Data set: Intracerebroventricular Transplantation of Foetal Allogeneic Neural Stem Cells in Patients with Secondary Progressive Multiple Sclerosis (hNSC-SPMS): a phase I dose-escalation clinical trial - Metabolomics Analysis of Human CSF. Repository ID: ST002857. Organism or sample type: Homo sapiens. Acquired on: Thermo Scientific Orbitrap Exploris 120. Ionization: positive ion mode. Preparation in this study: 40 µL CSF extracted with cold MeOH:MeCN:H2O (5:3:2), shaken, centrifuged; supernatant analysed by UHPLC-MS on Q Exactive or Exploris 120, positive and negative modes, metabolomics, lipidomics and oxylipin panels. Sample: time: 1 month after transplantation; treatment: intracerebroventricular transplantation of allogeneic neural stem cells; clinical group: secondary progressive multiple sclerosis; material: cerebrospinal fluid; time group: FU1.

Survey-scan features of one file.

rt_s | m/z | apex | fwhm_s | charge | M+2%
110 | 333.1521 | 5.2e5 | 1 | - | -
110 | 303.1414 | 2.3e5 | 1 | - | -
110 | 189.1485 | 1.2e5 | 1 | - | -
110 | 158.1176 | 8.2e5 | 1 | - | -
110 | 223.1540 | 6.8e5 | 1 | - | -
110 | 211.1304 | 2.9e5 | 2 | - | -
110 | 223.0940 | 1.9e5 | 2 | - | -
110 | 141.0911 | 1.3e5 | 2 | - | -
110 | 253.1409 | 1.2e5 | 3 | - | -
110 | 239.1755 | 1.1e5 | 1 | - | -
110 | 297.1672 | 7.0e4 | 1 | - | -
110 | 156.9660 | 6.3e4 | 3 | - | -
110 | 118.0501 | 6.1e4 | 12 | - | -
110 | 188.1281 | 6.6e5 | 1 | - | -
110 | 139.0755 | 4.6e5 | 1 | - | -
110 | 213.1097 | 3.5e5 | 1 | - | -
110 | 115.0756 | 2.5e5 | 1 | - | -
110 | 95.0606 | 2.5e5 | 5 | - | -
110 | 171.1380 | 2.2e5 | 2 | - | -
110 | 101.0600 | 1.7e5 | 2 | - | -
110 | 459.2567 | 1.7e5 | 2 | - | -
110 | 183.1016 | 1.4e5 | 2 | - | -
110 | 169.0844 | 1.2e5 | 1 | - | -
110 | 253.2162 | 9.6e4 | 17 | - | -
110 | 187.0964 | 6.3e4 | 6 | - | -
110 | 341.3051 | 6.0e4 | 20 | - | -
110 | 148.9770 | 5.6e4 | 4 | - | -
110 | 132.5313 | 5.1e4 | 2 | - | -
111 | 289.1622 | 7.6e5 | 2 | - | -
111 | 213.1418 | 6.0e5 | 2 | - | -
111 | 385.2198 | 5.8e5 | 1 | 1 | -
111 | 259.1515 | 5.1e5 | 1 | - | -
111 | 363.2379 | 4.4e5 | 1 | 1 | -
111 | 111.5193 | 3.7e5 | 13 | - | -
111 | 269.1723 | 3.4e5 | 1 | - | -
111 | 259.1151 | 3.3e5 | 1 | - | -
111 | 267.1802 | 3.0e5 | 2 | - | -
111 | 271.2268 | 2.9e5 | 15 | - | -
111 | 252.1570 | 2.1e5 | 1 | - | -
111 | 239.0889 | 2.0e5 | 1 | - | -
111 | 257.0994 | 1.7e5 | 1 | - | -
111 | 251.1253 | 1.7e5 | 2 | - | -
111 | 237.1697 | 1.5e5 | 1 | - | -
111 | 283.1878 | 1.2e5 | 2 | - | -
111 | 255.1564 | 1.2e5 | 2 | - | -
111 | 269.0993 | 8.8e4 | 2 | - | -
111 | 238.1412 | 8.5e4 | 2 | - | -
111 | 152.0473 | 8.3e4 | 12 | - | -
111 | 200.9724 | 8.0e4 | 13 | - | -
111 | 239.1489 | 6.3e4 | 6 | - | -
111 | 480.1573 | 6.3e4 | 18 | - | -
111 | 344.2149 | 6.1e4 | 12 | - | -
111 | 165.0909 | 5.6e4 | 5 | - | -
111 | 283.1514 | 5.2e4 | 1 | - | -
111 | 237.2213 | 4.8e4 | 9 | - | -
111 | 311.1100 | 4.6e4 | 2 | - | -
111 | 110.5219 | 2.9e5 | 2 | - | -
111 | 160.0788 | 1.6e5 | 1 | - | -
111 | 115.9643 | 1.5e5 | 6 | - | -
111 | 267.1202 | 1.5e5 | 2 | - | -
111 | 102.0916 | 1.4e5 | 1 | - | -
111 | 190.9794 | 1.3e5 | 7 | - | -
111 | 237.1573 | 1.2e5 | 1 | - | -
111 | 90.0084 | 1.2e5 | 4 | - | -
111 | 113.0963 | 1.1e5 | 2 | - | -
111 | 169.0856 | 1.1e5 | 2 | - | -
111 | 556.1726 | 8.9e4 | 21 | - | -
111 | 112.5197 | 8.0e4 | 5 | - | -
111 | 297.1308 | 8.0e4 | 6 | - | -
111 | 149.9529 | 7.8e4 | 7 | - | -
111 | 143.0340 | 7.4e4 | 10 | - | -
111 | 157.0859 | 6.6e4 | 8 | - | -
111 | 136.0619 | 6.6e4 | 15 | - | -
111 | 145.0496 | 4.4e5 | 9 | - | -
111 | 100.0759 | 2.7e5 | 13 | - | -
111 | 295.1152 | 9.6e4 | 4 | - | -
111 | 211.0946 | 9.4e4 | 2 | - | -
111 | 239.1250 | 7.7e4 | 3 | - | -
111 | 195.0999 | 6.4e4 | 6 | - | -
111 | 146.0812 | 5.2e4 | 2 | - | -
111 | 151.9497 | 4.6e4 | 3 | - | -
111 | 102.0341 | 3.9e5 | 9 | - | -
111 | 94.0452 | 3.2e5 | 9 | - | -
111 | 127.0391 | 2.4e5 | 9 | - | -
111 | 345.2271 | 1.9e5 | 1 | - | -
111 | 257.1681 | 1.7e5 | 2 | - | -
111 | 185.0797 | 1.2e5 | 2 | - | -
111 | 158.0029 | 1.1e5 | 4 | - | -
111 | 174.1124 | 8.3e4 | 1 | - | -
111 | 194.9751 | 6.1e4 | 6 | - | -
111 | 281.2475 | 5.7e4 | 16 | - | -
111 | 130.0500 | 5.3e4 | 14 | - | -
112 | 255.1201 | 1.2e5 | 3 | - | -
112 | 121.0649 | 1.2e5 | 8 | - | -
112 | 113.0169 | 1.2e5 | 16 | - | -
112 | 237.1095 | 1.1e5 | 3 | - | -
112 | 303.0585 | 9.4e4 | 6 | - | -
112 | 73.0648 | 9.3e4 | 3 | - | -
112 | 411.0938 | 6.5e4 | 6 | - | -
112 | 863.1050 | 5.6e4 | 3 | - | -
112 | 147.0309 | 5.4e4 | 5 | - | -
112 | 229.1911 | 4.0e5 | 1 | - | -
112 | 361.1835 | 2.8e5 | 1 | - | -
112 | 99.0138 | 2.0e5 | 5 | - | -
112 | 251.1730 | 1.7e5 | 1 | - | -
112 | 123.0806 | 1.7e5 | 1 | - | -
112 | 209.1146 | 1.2e5 | 3 | - | -
112 | 110.0602 | 7.2e4 | 1 | - | -
112 | 101.0963 | 4.5e4 | 8 | - | -
112 | 211.1441 | 7.0e5 | 2 | - | -
112 | 321.1310 | 2.1e5 | 1 | - | -
112 | 243.1200 | 1.7e5 | 1 | - | -
112 | 156.9907 | 1.4e5 | 9 | - | -
112 | 221.0784 | 9.7e4 | 2 | - | -
112 | 269.1375 | 9.6e4 | 3 | - | -
112 | 175.0899 | 5.9e4 | 15 | - | -
113 | 118.0864 | 7.1e5 | 15 | - | -
113 | 329.1595 | 5.5e5 | 16 | - | -
113 | 149.1173 | 5.1e5 | 1 | - | -
113 | 361.2222 | 2.4e5 | 16 | - | -
113 | 111.5221 | 2.0e5 | 16 | - | -
113 | 301.1257 | 1.6e5 | 1 | - | -
113 | 236.1257 | 1.5e5 | 1 | - | -
113 | 195.9934 | 1.2e5 | 16 | - | -
113 | 209.1285 | 1.2e5 | 2 | - | -
113 | 178.1590 | 7.5e4 | 4 | - | -
113 | 201.1121 | 6.4e4 | 6 | - | -
113 | 595.1557 | 5.6e4 | 19 | - | -
113 | 212.1257 | 6.5e5 | 1 | - | -
113 | 84.0445 | 3.2e5 | 6 | - | -
113 | 156.0808 | 2.6e5 | 1 | - | -
113 | 144.0656 | 1.7e5 | 12 | - | -
113 | 102.0552 | 1.6e5 | 11 | - | -
113 | 170.0964 | 1.6e5 | 17 | - | -
113 | 137.0962 | 1.5e5 | 1 | - | -
113 | 195.1126 | 1.4e5 | 1 | - | -
113 | 272.0580 | 1.4e5 | 1 | - | -
113 | 256.2635 | 1.3e5 | 15 | - | -
113 | 217.1911 | 1.3e5 | 1 | - | -
113 | 169.0859 | 1.1e5 | 4 | - | -
113 | 158.0964 | 9.1e4 | 26 | - | -
113 | 126.0551 | 8.6e4 | 5 | - | -
113 | 139.9880 | 8.6e4 | 13 | - | -
113 | 192.9763 | 8.3e4 | 7 | - | -
113 | 199.0957 | 7.0e4 | 4 | - | -
113 | 126.9721 | 6.6e4 | 9 | - | -
113 | 115.0391 | 5.4e4 | 8 | - | -
113 | 285.2425 | 4.6e4 | 4 | - | -
113 | 119.0857 | 3.8e5 | 11 | - | -
113 | 287.1465 | 3.3e5 | 2 | - | -
113 | 210.0891 | 3.2e5 | 2 | - | -
113 | 235.0940 | 1.5e5 | 4 | - | -
113 | 114.0664 | 1.2e5 | 19 | - | -
113 | 89.0084 | 1.2e5 | 12 | - | -
113 | 207.1380 | 1.2e5 | 1 | - | -
113 | 112.5196 | 1.1e5 | 2 | - | -
113 | 281.1721 | 8.9e4 | 4 | - | -
113 | 93.5039 | 8.4e4 | 6 | - | -
113 | 112.5279 | 7.9e4 | 12 | - | -
113 | 87.0041 | 7.8e4 | 8 | - | -
113 | 111.0393 | 7.4e4 | 10 | - | -
113 | 95.0857 | 7.4e4 | 2 | - | -
113 | 158.9861 | 7.0e4 | 9 | - | -
113 | 103.5078 | 6.9e4 | 7 | - | -
113 | 272.2301 | 6.2e4 | 15 | - | -
113 | 241.1799 | 5.7e4 | 3 | - | -
113 | 95.0440 | 5.4e4 | 5 | - | -
113 | 143.1067 | 5.3e4 | 7 | - | -
113 | 158.0812 | 5.3e4 | 14 | - | -
113 | 235.2057 | 5.0e4 | 8 | - | -
113 | 158.1539 | 4.8e4 | 10 | - | -
113 | 157.0131 | 4.8e4 | 3 | - | -
113 | 544.3403 | 4.7e4 | 2 | - | -
113 | 325.1260 | 4.6e4 | 3 | - | -
113 | 185.1536 | 4.5e4 | 2 | - | -
113 | 74.0964 | 6.0e5 | 5 | - | -
113 | 215.1253 | 4.7e5 | 1 | - | -
113 | 317.1935 | 2.6e5 | 1 | - | -
113 | 191.1155 | 2.5e5 | 1 | - | -
113 | 299.2581 | 1.8e5 | 16 | - | -
113 | 269.2112 | 1.6e5 | 14 | - | -
113 | 255.2319 | 1.5e5 | 14 | - | -
113 | 330.1629 | 1.1e5 | 15 | - | -
113 | 80.0495 | 1.1e5 | 2 | - | -
113 | 132.1020 | 1.0e5 | 16 | - | -
113 | 210.1468 | 1.0e5 | 2 | - | -
113 | 124.0395 | 7.9e4 | 9 | - | -
113 | 282.2791 | 7.3e4 | 19 | - | -
113 | 217.1799 | 7.0e4 | 2 | - | -
113 | 115.0157 | 6.8e4 | 6 | - | -
113 | 127.0755 | 5.6e4 | 2 | - | -
113 | 263.0891 | 5.0e4 | 3 | - | -
113 | 112.9670 | 4.9e4 | 2 | - | -
113 | 180.1019 | 4.9e4 | 3 | - | -
113 | 155.9931 | 4.8e4 | 1 | - | -
113 | 160.0968 | 4.8e4 | 6 | - | -
114 | 559.1316 | 3.7e5 | 20 | - | -
114 | 121.9663 | 2.6e5 | 15 | - | -
114 | 97.5145 | 2.2e5 | 16 | - | -
114 | 99.0138 | 2.1e5 | 2 | - | -
114 | 225.1097 | 1.8e5 | 1 | - | -
114 | 265.1045 | 1.4e5 | 4 | - | -
114 | 223.1693 | 1.0e5 | 1 | - | -
114 | 125.0962 | 5.1e4 | 8 | - | -
114 | 129.0911 | 4.6e4 | 4 | - | -
114 | 153.0910 | 1.4e5 | 2 | - | -
114 | 311.1465 | 1.2e5 | 3 | - | -
114 | 195.1856 | 1.1e5 | 1 | - | -
114 | 188.1280 | 6.8e4 | 2 | - | -
114 | 311.2198 | 6.2e4 | 11 | - | -
114 | 213.0758 | 5.9e4 | 15 | - | -
114 | 113.0599 | 5.3e4 | 3 | - | -
114 | 193.1220 | 4.6e4 | 13 | - | -
114 | 271.1516 | 6.8e5 | 1 | - | -
114 | 206.1151 | 5.3e5 | 1 | - | -
114 | 137.1326 | 2.7e5 | 1 | - | -
114 | 184.1332 | 2.4e5 | 2 | - | -
114 | 193.0836 | 2.0e5 | 1 | - | -
114 | 243.1569 | 1.9e5 | 1 | - | -
114 | 77.9988 | 1.2e5 | 13 | - | -
114 | 153.1274 | 9.8e4 | 2 | - | -
114 | 285.1306 | 8.2e4 | 2 | - | -
114 | 325.1621 | 7.8e4 | 2 | - | -
114 | 195.1227 | 4.8e4 | 2 | - | -
114 | 381.1521 | 4.7e4 | 3 | - | -
114 | 246.2428 | 6.9e5 | 1 | - | -
114 | 175.0341 | 4.0e5 | 3 | - | -
114 | 248.1257 | 3.9e5 | 1 | - | -
114 | 441.2461 | 2.8e5 | 2 | 1 | -
114 | 268.1519 | 1.5e5 | 1 | - | -
114 | 226.1438 | 1.3e5 | 1 | - | -
114 | 445.2773 | 1.2e5 | 2 | - | -
114 | 253.1044 | 8.8e4 | 5 | - | -
114 | 327.1416 | 8.5e4 | 1 | - | -
114 | 102.5093 | 8.5e4 | 9 | - | -
114 | 116.1071 | 7.1e4 | 2 | - | -
114 | 285.2036 | 7.0e4 | 1 | - | -
114 | 241.1056 | 6.7e4 | 3 | - | -
114 | 135.1169 | 6.2e4 | 2 | - | -
114 | 111.9685 | 5.8e4 | 12 | - | -
114 | 311.0090 | 5.6e4 | 2 | - | -
114 | 209.0784 | 5.5e4 | 1 | - | -
114 | 181.0859 | 5.1e4 | 5 | - | -
115 | 269.1358 | 4.3e5 | 1 | - | -
115 | 198.1488 | 3.6e5 | 1 | - | -
115 | 216.1594 | 2.0e5 | 1 | - | -
115 | 131.9743 | 1.7e5 | 13 | - | -
115 | 163.0389 | 1.2e5 | 1 | - | -
115 | 351.1414 | 6.6e4 | 8 | - | -
115 | 341.1573 | 5.9e4 | 4 | - | -
115 | 401.2535 | 5.6e4 | 1 | - | -
115 | 199.0961 | 5.2e4 | 5 | - | -
115 | 111.1170 | 4.7e4 | 2 | - | -
115 | 140.0683 | 4.1e5 | 8 | - | -
115 | 171.0139 | 2.9e5 | 1 | - | -
115 | 194.0299 | 2.5e5 | 1 | - | -
115 | 99.0138 | 2.3e5 | 1 | - | -
115 | 309.1672 | 1.5e5 | 2 | - | -
115 | 327.2166 | 1.1e5 | 2 | - | -
115 | 291.1956 | 1.0e5 | 1 | - | -
115 | 337.1621 | 7.6e4 | 8 | - | -
115 | 339.1415 | 6.9e4 | 8 | - | -
115 | 138.0550 | 5.9e4 | 2 | - | -
115 | 291.1202 | 5.9e4 | 9 | - | -
115 | 165.0910 | 5.6e4 | 8 | - | -
115 | 174.0292 | 5.2e4 | 6 | - | -
115 | 267.1566 | 4.1e5 | 2 | 1 | -
115 | 153.0546 | 3.9e5 | 1 | - | -
115 | 250.1414 | 2.9e5 | 1 | - | -
115 | 367.2091 | 2.7e5 | 2 | 1 | -
115 | 127.1119 | 1.4e5 | 5 | - | -
115 | 197.0000 | 1.3e5 | 1 | - | -
115 | 228.1594 | 1.2e5 | 1 | - | -
115 | 227.1642 | 1.2e5 | 2 | - | -
115 | 277.1046 | 1.1e5 | 3 | - | -
115 | 145.1223 | 9.0e4 | 3 | - | -
115 | 585.2713 | 6.4e4 | 2 | - | -
115 | 255.1231 | 5.6e4 | 4 | - | -
115 | 281.0994 | 5.5e4 | 3 | - | -
115 | 251.1643 | 5.5e4 | 2 | - | -
116 | 218.0424 | 3.7e5 | 1 | - | -
116 | 345.2271 | 3.0e5 | 1 | - | -
116 | 90.0085 | 1.6e5 | 4 | - | -
116 | 353.1570 | 1.5e5 | 1 | - | -
116 | 265.0355 | 1.4e5 | 2 | - | -
116 | 287.0174 | 1.2e5 | 2 | - | -
116 | 185.1172 | 7.8e4 | 3 | - | -
116 | 146.0811 | 5.4e4 | 8 | - | -
116 | 302.0200 | 4.2e5 | 1 | - | -
116 | 159.9692 | 2.5e5 | 1 | - | -
116 | 199.1693 | 2.3e5 | 2 | - | -
116 | 232.9855 | 1.2e5 | 1 | - | -
116 | 186.9809 | 7.7e4 | 10 | - | -
116 | 313.1624 | 6.9e4 | 3 | - | -
116 | 181.9882 | 6.5e4 | 3 | - | -
116 | 127.0755 | 4.6e4 | 5 | - | -
116 | 141.9587 | 7.3e5 | 2 | - | -
116 | 168.0550 | 5.7e5 | 1 | - | -
116 | 177.0397 | 5.1e5 | 1 | - | -
116 | 150.0444 | 4.4e5 | 1 | - | -
116 | 140.1071 | 4.4e5 | 1 | - | -
116 | 166.1121 | 3.6e5 | 1 | - | -
116 | 202.1801 | 3.0e5 | 1 | - | -
116 | 223.9884 | 2.9e5 | 21 | - | -
116 | 191.0709 | 2.4e5 | 2 | - | -
116 | 205.1311 | 2.4e5 | 1 | - | -
116 | 192.0507 | 1.8e5 | 1 | - | -
116 | 172.9563 | 1.7e5 | 11 | - | -
116 | 119.0138 | 1.6e5 | 12 | - | -
116 | 151.0241 | 1.4e5 | 1 | - | -
116 | 283.0304 | 1.3e5 | 1 | - | -
116 | 295.1904 | 1.2e5 | 2 | - | -
116 | 383.2177 | 1.1e5 | 1 | - | -
116 | 187.1327 | 1.1e5 | 2 | - | -
116 | 341.0335 | 1.0e5 | 1 | - | -
116 | 174.0401 | 7.3e4 | 1 | - | -
116 | 345.1884 | 5.8e4 | 2 | - | -
116 | 174.9533 | 5.3e4 | 11 | - | -
116 | 309.2272 | 5.9e5 | 1 | - | -
116 | 279.1202 | 3.2e5 | 1 | - | -
116 | 169.0347 | 2.9e5 | 1 | - | -
116 | 169.1223 | 1.1e5 | 3 | - | -
116 | 561.1281 | 1.0e5 | 24 | - | -
116 | 128.1071 | 9.4e4 | 2 | - | -
116 | 269.1386 | 9.2e4 | 6 | - | -
116 | 132.5313 | 8.7e4 | 7 | - | -
116 | 274.1649 | 7.7e4 | 2 | - | -
116 | 151.1117 | 7.3e4 | 3 | - | -
116 | 205.0835 | 5.1e4 | 2 | - | -
117 | 109.0226 | 4.0e5 | 15 | - | -
117 | 266.1727 | 3.2e5 | 1 | - | -
117 | 371.2405 | 2.1e5 | 1 | - | -
117 | 295.2267 | 1.4e5 | 1 | - | -
117 | 281.1357 | 1.1e5 | 5 | - | -
117 | 224.1259 | 1.0e5 | 1 | - | -
117 | 202.1438 | 1.0e5 | 1 | - | -
117 | 313.2374 | 8.8e4 | 2 | - | -
117 | 326.2536 | 8.2e4 | 1 | - | -
117 | 207.0991 | 4.1e5 | 2 | 1 | -
117 | 99.0138 | 2.3e5 | 5 | - | -
117 | 307.1515 | 1.1e5 | 5 | - | -
117 | 293.1358 | 1.1e5 | 6 | - | -
117 | 262.1413 | 8.0e4 | 1 | - | -
117 | 192.1747 | 6.0e4 | 5 | - | -
117 | 339.1783 | 5.7e4 | 7 | - | -
117 | 230.1751 | 3.5e5 | 2 | - | -
117 | 347.2306 | 3.4e5 | 1 | - | -
117 | 198.1488 | 3.4e5 | 1 | - | -
117 | 252.1570 | 2.9e5 | 2 | - | -
117 | 107.0705 | 2.6e5 | 2 | - | -
117 | 118.5278 | 2.1e5 | 17 | - | -
117 | 90.0085 | 1.6e5 | 3 | - | -
117 | 271.1152 | 1.1e5 | 1 | - | -
117 | 181.1223 | 9.9e4 | 6 | - | -
117 | 101.0599 | 8.8e4 | 1 | - | -
117 | 89.0599 | 8.6e4 | 1 | - | -
117 | 247.2267 | 7.9e4 | 1 | - | -
117 | 197.1172 | 7.4e4 | 12 | - | -
117 | 130.0864 | 4.8e4 | 5 | - | -
117 | 110.5219 | 6.0e5 | 15 | - | -
117 | 212.1645 | 4.9e5 | 1 | - | -
117 | 177.1274 | 4.4e5 | 1 | - | -
117 | 367.2092 | 3.7e5 | 2 | 1 | -
117 | 301.1621 | 2.1e5 | 1 | - | -
117 | 520.1391 | 1.6e5 | 23 | - | -
117 | 159.1169 | 1.5e5 | 1 | - | -
117 | 235.1540 | 1.4e5 | 1 | - | -
117 | 206.1904 | 7.8e4 | 1 | - | -
117 | 309.1308 | 7.5e4 | 10 | - | -
117 | 152.9949 | 6.6e4 | 14 | - | -
117 | 303.0584 | 6.0e4 | 5 | - | -
117 | 215.1277 | 6.0e4 | 3 | - | -
118 | 207.1591 | 8.0e5 | 1 | - | -
118 | 279.2043 | 7.2e5 | 1 | - | -
118 | 329.1935 | 2.7e5 | 1 | - | -
118 | 327.2167 | 2.6e5 | 1 | - | -
118 | 115.0726 | 1.6e5 | 1 | - | -
118 | 131.5336 | 1.6e5 | 21 | - | -
118 | 224.1856 | 1.5e5 | 1 | - | -
118 | 130.5217 | 1.4e5 | 13 | - | -
118 | 335.1466 | 6.6e4 | 6 | - | -
118 | 631.1926 | 6.6e4 | 13 | - | -
118 | 291.1958 | 5.0e4 | 1 | - | -
118 | 264.1570 | 6.8e5 | 1 | - | -
118 | 257.2224 | 3.8e5 | 1 | - | -
118 | 251.1617 | 2.9e5 | 1 | - | -
118 | 242.1751 | 2.4e5 | 1 | - | -
118 | 273.1672 | 1.5e5 | 2 | - | -
118 | 287.1464 | 1.5e5 | 1 | - | -
118 | 349.2585 | 1.5e5 | 1 | - | -
118 | 283.1515 | 1.4e5 | 2 | - | -
118 | 223.1301 | 1.2e5 | 2 | - | -
118 | 145.9792 | 4.7e4 | 7 | - | -
118 | 115.0731 | 5.9e5 | 1 | - | -
118 | 73.0468 | 2.5e5 | 1 | - | -
118 | 629.1954 | 2.4e5 | 11 | - | -
118 | 109.5218 | 2.1e5 | 17 | - | -
118 | 91.0575 | 1.7e5 | 1 | - | -
118 | 702.2142 | 1.2e5 | 8 | - | -
118 | 227.1280 | 9.9e4 | 7 | - | -
